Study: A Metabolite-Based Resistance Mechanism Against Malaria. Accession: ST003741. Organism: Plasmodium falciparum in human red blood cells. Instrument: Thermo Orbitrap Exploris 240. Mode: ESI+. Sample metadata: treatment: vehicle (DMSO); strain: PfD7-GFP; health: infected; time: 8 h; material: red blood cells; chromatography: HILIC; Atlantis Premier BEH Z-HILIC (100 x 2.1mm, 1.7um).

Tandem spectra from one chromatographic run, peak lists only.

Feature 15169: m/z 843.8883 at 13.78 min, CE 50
{"mz_array": [1830.720, 2075.062, 5874.470],
 "intensity_array": [84, 84, 100]}

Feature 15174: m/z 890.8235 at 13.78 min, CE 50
{"mz_array": [421.654, 497.218, 546.248, 621.346, 654.362, 655.360, 761.102, 767.441, 808.412, 884.028],
 "intensity_array": [51, 43, 54, 41, 76, 59, 37, 100, 61, 49]}

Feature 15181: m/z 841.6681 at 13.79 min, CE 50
{"mz_array": [413.254, 466.276, 553.314, 654.347, 767.450, 772.412, 828.451],
 "intensity_array": [32, 41, 73, 94, 100, 55, 45]}

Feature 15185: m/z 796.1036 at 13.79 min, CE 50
{"mz_array": [110.072, 186.953, 320.955],
 "intensity_array": [100, 87, 85]}

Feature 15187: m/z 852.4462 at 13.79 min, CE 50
{"mz_array": [110.071, 118.294, 120.081, 125.483, 166.700, 563.622],
 "intensity_array": [100, 29, 34, 30, 32, 36]}

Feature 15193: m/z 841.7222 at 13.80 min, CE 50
{"mz_array": [553.309, 654.361, 655.350, 749.439, 767.442, 772.920, 828.443, 838.004],
 "intensity_array": [38, 100, 34, 29, 71, 32, 33, 40]}

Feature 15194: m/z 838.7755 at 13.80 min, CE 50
{"mz_array": [110.071, 129.803, 468.654],
 "intensity_array": [100, 79, 80]}

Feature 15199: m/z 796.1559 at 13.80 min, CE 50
{"mz_array": [84.081, 110.071, 335.742, 780.487],
 "intensity_array": [60, 100, 51, 52]}

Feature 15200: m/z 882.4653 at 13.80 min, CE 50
{"mz_array": [110.072, 120.081, 215.900, 351.686, 685.401],
 "intensity_array": [100, 49, 32, 33, 31]}

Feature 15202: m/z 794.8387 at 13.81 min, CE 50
{"mz_array": [86.631, 94.809, 228.440, 416.295],
 "intensity_array": [85, 81, 98, 100]}

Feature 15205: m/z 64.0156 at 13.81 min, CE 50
{"mz_array": [45.208, 51.978],
 "intensity_array": [100, 92]}

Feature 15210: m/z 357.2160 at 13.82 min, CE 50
{"mz_array": [65.922, 136.059, 197.224, 301.046],
 "intensity_array": [92, 100, 96, 97]}
